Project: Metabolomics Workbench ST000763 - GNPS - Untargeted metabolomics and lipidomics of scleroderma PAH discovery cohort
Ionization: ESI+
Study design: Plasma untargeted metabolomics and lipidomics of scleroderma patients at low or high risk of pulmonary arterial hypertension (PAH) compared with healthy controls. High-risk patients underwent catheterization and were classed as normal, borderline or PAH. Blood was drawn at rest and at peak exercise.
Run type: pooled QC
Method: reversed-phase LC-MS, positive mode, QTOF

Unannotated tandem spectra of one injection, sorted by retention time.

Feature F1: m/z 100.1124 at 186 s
55.058:100 83.088:67 100.114:60 53.042:4

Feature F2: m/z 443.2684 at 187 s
323.226:100 443.266:42 309.210:37 383.248:20 383.280:4

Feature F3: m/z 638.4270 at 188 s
638.429:100 59.062:16 621.311:9 593.361:8 582.241:3 603.165:3 621.516:2 184.076:2 619.483:1 419.233:1 582.288:1 620.305:1 466.264:1 363.168:1 567.505:1

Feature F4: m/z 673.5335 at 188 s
329.244:100 673.532:83 367.283:19 613.507:6 389.268:6

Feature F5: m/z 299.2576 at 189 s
187.001:100 130.938:70 281.251:51 263.238:38 243.061:37 153.012:28 245.230:23 119.085:12 258.158:12 96.949:10 149.136:9 131.082:9 282.170:6 59.058:6 100.108:6 55.058:6 200.142:5 198.132:5

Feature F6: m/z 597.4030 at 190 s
219.174:100 597.399:39 580.373:11 203.143:4 524.309:3 163.111:2

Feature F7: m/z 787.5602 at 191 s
787.554:100 443.262:97 727.540:26 309.209:16 667.521:8 653.506:8 383.248:6 635.488:5 184.072:4 443.338:3 401.249:2 727.445:2 503.194:2

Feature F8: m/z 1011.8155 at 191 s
1011.809:100 667.518:92 727.540:12 309.210:4 635.494:3 653.503:3 383.245:2

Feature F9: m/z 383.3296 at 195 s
383.329:100 323.226:63 100.113:3 300.159:3 309.215:2 284.192:2 59.064:2 93.074:1 323.315:1 81.074:1

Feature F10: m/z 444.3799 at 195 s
444.380:100 59.063:43 324.238:3 323.225:2 324.227:2 100.113:2 384.274:1 384.264:1 315.180:1 310.208:1

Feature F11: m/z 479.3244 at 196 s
479.326:100 59.063:25 88.114:17 88.078:5 89.115:4 461.242:2 437.226:2 314.970:2 461.398:2 443.290:1 89.079:1 461.376:1 139.124:1 309.210:1 477.816:1

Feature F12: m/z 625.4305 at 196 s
625.435:100 565.239:15 521.216:8 608.414:8 165.090:8 590.474:7 607.466:5 432.395:5 607.513:5 565.331:3 59.063:3 521.237:3 166.094:2 432.376:2 431.381:2 589.530:2 565.370:2 431.405:2

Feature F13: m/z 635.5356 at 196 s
635.536:100 355.219:15 59.064:12 577.500:2 562.425:2 184.072:2 453.199:1 618.175:1 562.411:1 59.085:1 353.204:1

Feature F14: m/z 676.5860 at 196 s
676.586:100 616.173:27 100.114:14 577.487:4 286.310:4 614.201:3 616.420:3 559.473:3 435.340:2 616.443:2 559.458:1 617.184:1 55.066:1 577.444:1 616.469:1 557.162:1 559.495:1 83.088:1

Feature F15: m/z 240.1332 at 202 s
240.136:100 127.087:37 85.040:22 157.975:12 198.126:9 198.095:9 195.109:7 180.982:4 149.024:4 128.057:4 223.109:4 222.163:4 198.157:4 180.111:3 177.054:3 155.043:3 139.089:3 128.036:3

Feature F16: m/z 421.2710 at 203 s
386.336:100 404.345:43 421.271:26 169.027:17 257.000:11 326.040:5 113.002:5 300.983:4 385.333:4 338.199:3 137.070:3 338.978:2

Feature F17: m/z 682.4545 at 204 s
682.451:100 637.342:90 665.342:46 531.273:19 119.088:14 581.274:14 59.064:12 133.064:9 411.178:9 353.191:8 279.127:6 237.165:6 100.114:5 397.197:3 665.485:3 594.302:3 307.109:3 545.251:3

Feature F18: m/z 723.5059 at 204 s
723.503:100 100.114:11 663.203:4 663.445:4 663.234:3 663.419:3 184.072:2 185.076:1 624.436:1 59.065:1 83.089:1 638.411:1

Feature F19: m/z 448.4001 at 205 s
448.404:100 431.331:99 413.326:86 322.197:28 147.064:23 156.135:19 100.111:12 222.125:8 129.058:6 100.116:5 97.098:5 88.115:5 431.365:4 84.079:3

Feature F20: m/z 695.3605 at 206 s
695.361:100 580.536:25 635.451:4 59.062:4 580.574:3 579.539:2 337.210:1 100.110:1 635.484:1 59.071:1

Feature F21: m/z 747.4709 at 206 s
618.316:100 747.468:60 562.253:49 506.188:39 674.378:37 730.442:13 276.098:11 438.199:8 600.316:8 177.092:6 382.135:5 294.103:5 456.214:5 544.246:3 674.438:3 730.415:3 400.159:3 400.144:3

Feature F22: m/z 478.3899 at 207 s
478.383:100 88.113:89 88.077:24

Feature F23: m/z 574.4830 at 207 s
574.479:100 557.456:93 279.234:19 556.452:11 100.113:11 539.443:11 277.218:10 473.361:8 119.086:6 521.427:6 209.146:5 135.117:4 556.442:4 469.356:4 437.338:4 487.379:3 459.348:3 235.245:3

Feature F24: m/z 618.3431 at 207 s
88.113:100 531.277:68 88.077:23 397.204:17 119.086:16 559.154:12 133.064:5 411.174:5 601.336:4 573.331:4 562.267:4 496.238:4 506.193:4 351.231:3 616.414:3

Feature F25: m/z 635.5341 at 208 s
635.535:100 59.063:15 355.216:12 575.401:3 515.326:3 337.198:2 553.246:2 575.452:2 515.355:2 618.333:1 575.379:1 276.100:1 618.429:1 577.478:1 577.397:1 562.246:1 556.408:1 74.100:1

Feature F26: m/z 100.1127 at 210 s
55.058:100 83.088:69 100.114:55 53.042:4

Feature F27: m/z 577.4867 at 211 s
577.479:100 532.274:50 559.470:47 391.358:23 541.456:19 560.473:16 435.347:10 119.085:9 405.369:8 560.406:8 542.462:8 398.204:8 120.088:7 279.226:7 478.183:7 413.265:7 531.258:6 133.066:4

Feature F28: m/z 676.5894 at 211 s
676.586:100 616.179:44 100.111:17 616.437:6 559.469:5 184.074:4 286.312:3 577.481:3 498.157:2 557.148:2 279.231:2 577.512:1 674.432:1 577.383:1

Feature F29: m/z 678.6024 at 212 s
678.605:100 100.112:19 184.072:10 618.177:8 618.449:7 580.545:5 661.417:5 660.506:2 579.483:2 560.483:2 618.398:1 413.266:1 661.491:1 618.342:1 617.469:1 101.119:1 618.426:1 661.391:1

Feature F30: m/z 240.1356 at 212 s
240.137:100 127.086:62 85.041:22 223.105:12 155.117:10 195.123:10 181.096:6 180.979:5 157.131:5 198.090:5 198.165:5 156.079:5 179.999:5 164.077:5 157.097:4 121.035:4 157.977:3 126.104:3

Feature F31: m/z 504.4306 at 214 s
428.365:100 504.426:46 446.378:43 165.091:6 59.062:3 164.081:2

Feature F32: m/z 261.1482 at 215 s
98.975:100 159.031:52 99.979:31 140.000:30 158.993:28 141.006:24 201.068:20 160.041:11 141.042:7 220.085:7 200.971:7 160.009:6 159.999:5 54.989:5 201.036:4 201.054:4 177.088:4 142.037:4

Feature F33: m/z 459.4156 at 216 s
459.417:100 59.064:37 100.114:20 376.202:10 324.224:7 399.315:5 88.113:5 69.043:4 101.120:3 337.237:2

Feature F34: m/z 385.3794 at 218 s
88.114:100 88.077:49 298.311:21 59.062:16 324.325:7 368.366:6 368.388:6 368.351:6 368.228:5 173.080:4 367.327:4 340.329:4 325.217:4 100.109:3 102.131:3 327.200:3 311.147:3 110.107:3

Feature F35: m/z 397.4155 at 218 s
100.113:100 397.417:72 337.243:48 298.310:11 83.087:9 379.308:5 123.115:3 323.225:3 355.243:3 337.093:2

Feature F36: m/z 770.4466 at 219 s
770.445:100 671.364:4 752.495:4 184.074:3 549.266:3 431.219:2 100.110:2 753.374:1 616.175:1 558.314:1 431.231:1 413.271:1 511.247:1 117.105:1 184.065:1 671.328:1

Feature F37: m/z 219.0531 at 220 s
98.976:100 159.033:32 158.994:12 54.989:5 203.145:4 71.952:3

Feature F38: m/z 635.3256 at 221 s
635.327:100 579.261:17 523.205:14 467.139:6 219.175:4 361.096:3 163.114:3 335.175:2 271.203:1 279.117:1 417.160:1 241.195:1 215.137:1 467.168:1 297.124:1 223.050:1 633.306:1 59.063:1

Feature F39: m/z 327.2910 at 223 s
98.985:100 251.001:61 174.991:48 100.114:38 327.294:34 215.026:22 309.282:19 152.063:17 153.069:13 251.046:11 88.113:10 310.180:10 228.094:10 233.030:9 229.098:8 168.059:7 77.040:7 155.082:7

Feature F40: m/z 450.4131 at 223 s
59.063:100 347.317:83 433.385:51 450.418:35 415.351:17 341.056:15 151.095:15 367.204:14 60.066:12 60.084:10 267.001:8 349.190:8 88.113:8 377.095:7 89.062:7 432.299:6 390.354:6 133.084:6

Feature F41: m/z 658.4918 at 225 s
658.484:100 177.091:16 598.420:16 100.113:12 559.306:7 641.421:4 473.264:3 597.420:2 133.063:2 119.088:2 559.348:1 473.249:1 595.439:1 309.178:1 622.463:1 573.380:1 320.199:1 89.062:1

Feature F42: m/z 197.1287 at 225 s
197.130:100 113.035:54 155.079:19 113.069:14 155.111:13 113.952:11 155.979:11 155.129:11 84.089:8 141.091:4 114.957:4 137.104:2

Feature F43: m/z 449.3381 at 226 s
449.340:100 59.063:62 350.343:2 389.257:1

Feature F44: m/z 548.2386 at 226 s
217.126:100 548.238:50 291.144:33 531.211:26 355.072:20 175.060:13 159.083:11 531.273:10 267.001:7 117.036:6 175.081:6 531.427:5 133.016:5 191.056:4 249.078:2 531.463:2

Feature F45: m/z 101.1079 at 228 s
84.090:100 56.061:80 59.064:53 55.058:34 83.087:9 54.047:4

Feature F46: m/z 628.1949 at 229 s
371.102:100 355.070:99 628.195:71 445.120:31 223.064:25 266.999:21 281.051:20 429.091:19 341.017:18 593.160:8 297.082:8 207.030:8 241.072:4 611.182:4 389.112:2 611.153:2 73.049:2 149.045:2

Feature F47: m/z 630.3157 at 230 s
373.099:100 357.069:79 371.102:56 355.071:49 447.121:37 356.071:32 372.101:32 223.064:25 431.090:21 266.998:15 595.157:15 343.017:14 225.062:12 268.999:12 283.048:12 281.052:12 445.119:12 613.167:9

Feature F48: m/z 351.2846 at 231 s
351.288:100 209.167:6 309.192:5 127.088:4 84.083:4 333.284:4 268.180:4 197.127:3 143.158:3 196.140:2 309.156:2 250.158:2 268.238:2 267.150:2 310.183:2 291.190:2 268.125:2 180.121:2

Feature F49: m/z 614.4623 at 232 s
614.461:100 177.091:27 415.229:4 429.244:3 317.269:2 133.063:2 281.248:2 555.166:2 579.504:2 569.383:2 579.476:1 100.111:1 597.474:1 579.406:1 467.370:1 489.042:1 279.227:1 334.171:1

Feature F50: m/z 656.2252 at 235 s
656.228:100 639.325:20 596.230:20 596.439:18 639.293:10 445.129:5 620.409:5 593.397:5 351.182:4 597.446:3 582.266:2 100.113:1

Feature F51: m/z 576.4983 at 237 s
559.471:100 576.494:92 279.232:62 541.461:12 523.449:5 447.349:4 261.219:3 137.132:2 209.153:2 375.326:2

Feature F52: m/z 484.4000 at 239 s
484.398:100 467.372:14 467.438:8 323.217:5 100.114:5 249.189:4 137.129:3 449.431:3 364.253:3 88.111:2 59.063:2 449.405:2

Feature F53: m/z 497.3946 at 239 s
497.402:100 59.062:20 414.266:11 184.071:9 480.401:8 143.147:8 437.188:8 462.391:6 284.167:5 100.116:4 284.183:3 437.304:2

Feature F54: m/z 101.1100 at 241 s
101.112:100 84.091:38 56.061:31 59.063:16 55.057:15 83.090:4 55.068:2 53.043:1 60.050:1

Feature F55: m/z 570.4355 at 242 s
570.435:100 177.090:37 489.466:13 553.483:12 517.462:8 535.480:7 385.210:4 133.064:4 553.415:3 553.510:3 100.112:2 281.252:2 507.493:2 371.215:2 552.416:1 471.316:1 568.594:1 535.456:1

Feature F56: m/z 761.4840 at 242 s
761.486:100 219.175:86 744.458:11 179.106:4 688.395:4

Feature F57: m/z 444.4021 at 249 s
100.113:100 281.250:84 399.258:82 315.189:80 427.303:80 427.368:68 74.098:58 399.244:39 409.399:32 299.253:28 324.000:25 409.326:23 385.199:22 384.344:18 323.227:16 311.286:16 299.153:16 237.123:14

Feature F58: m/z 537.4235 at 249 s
537.423:100 433.295:25 417.294:14 59.063:10 417.272:6 477.326:6 282.052:6 477.301:6 100.111:4 433.242:4 520.129:4 436.226:3 502.412:3 493.261:3 477.215:3 386.318:2 416.045:2 101.118:1

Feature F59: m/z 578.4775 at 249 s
561.487:100 479.374:32 543.476:32 460.307:8 419.357:7 525.461:7 348.181:6 100.112:5 279.232:5 280.236:5 281.239:4 404.246:4 449.350:3 347.175:3 461.352:3 461.380:2 518.249:2 293.250:2

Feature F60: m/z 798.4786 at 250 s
798.484:100 391.285:37 780.553:11 184.074:8 149.023:7 699.359:4 699.388:4 167.032:3 279.160:3 100.114:2 408.306:2 417.223:2 736.235:1 651.153:1 113.133:1 261.146:1 739.457:1 738.339:1

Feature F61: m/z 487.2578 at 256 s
487.263:100 353.189:32 323.183:9 83.049:4 171.115:4 211.058:3 159.021:3 147.083:3 339.031:3 133.065:3 215.082:3 97.078:2 156.094:2 88.111:2 331.147:2 59.062:1 159.123:1 400.249:1

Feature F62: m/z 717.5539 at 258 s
717.558:100 184.072:32 463.332:11 618.173:6 658.405:4 699.539:3 699.556:3 445.303:2 617.190:2 700.437:2 657.429:2 597.416:2 699.463:1 616.172:1 657.369:1 574.402:1 133.089:1 185.079:1

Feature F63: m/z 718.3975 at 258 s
184.071:100 619.197:66 100.113:60 618.171:45 659.421:27 616.214:26 463.343:22 399.228:21 662.304:20 657.282:20 656.623:20 463.317:19 617.161:13 464.325:11 431.153:11 185.079:11 445.316:5

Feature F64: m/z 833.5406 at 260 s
833.551:100 704.394:12 219.174:11 760.470:8 816.511:7 542.284:6 686.382:5 184.072:4 773.423:3 748.450:3 387.191:3 524.283:3 542.311:2 658.378:2 773.467:2 773.389:2 468.209:2 486.216:2

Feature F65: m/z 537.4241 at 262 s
537.428:100 502.362:18 59.064:16 479.377:11 519.381:8 385.292:7 520.369:7 240.234:7 386.299:5 520.430:5 438.324:4 386.324:4 495.289:4 281.048:3 372.946:3 100.111:3 520.393:3 519.476:3

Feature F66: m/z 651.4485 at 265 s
184.072:100 416.256:76 198.087:73 219.174:51 634.425:24 185.076:18 220.081:16 130.029:12 634.394:8 591.419:5 100.113:5 564.403:5 221.085:4 124.996:4 649.375:3 634.367:3 531.192:3 468.399:3

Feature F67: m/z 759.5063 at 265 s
184.073:100 219.175:96 742.484:21 185.074:17 177.126:13 757.131:6 660.462:6 655.380:6

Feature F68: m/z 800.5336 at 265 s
782.569:100 184.073:25 392.288:3

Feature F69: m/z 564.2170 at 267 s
564.214:100 355.071:45 371.100:35 159.083:31 233.100:27 547.193:23 307.122:11 249.082:9 117.037:7 458.331:6 355.046:5 266.999:5 175.058:5 547.475:4 135.112:4 504.281:4 165.087:3 184.077:2

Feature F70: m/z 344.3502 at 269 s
344.351:100 327.079:78 327.011:17 251.000:10 98.983:9 215.025:6 174.994:6 251.047:3 152.063:3 153.071:3 233.037:3 327.200:3 327.216:3 77.042:3 88.114:3 89.060:2

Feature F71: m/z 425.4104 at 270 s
88.077:100 88.114:98 425.411:88 326.298:6 70.065:4 326.273:3 239.153:3 325.281:3 100.115:3

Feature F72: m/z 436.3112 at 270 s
419.165:100 391.283:37 149.024:36 376.293:27 167.033:6 419.316:5 261.146:5 279.163:5 363.095:4 231.004:3 374.263:2 71.087:2 147.115:2 353.205:2

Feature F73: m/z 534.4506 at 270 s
418.169:100 433.157:92 100.111:88 439.128:70 377.082:59 433.141:57 474.323:53 435.384:51 427.111:51 397.042:43 435.342:41 452.384:36 474.273:27 418.259:25 435.353:22 197.129:21 244.999:14 517.225:14

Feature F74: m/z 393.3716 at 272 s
393.372:100 150.028:90 149.023:83 109.102:61 151.029:56 168.036:24 281.164:19 280.168:14 167.032:11 348.329:10 57.072:9 67.056:8 272.944:8 267.265:8 169.043:7 309.192:6 71.091:5 114.143:5
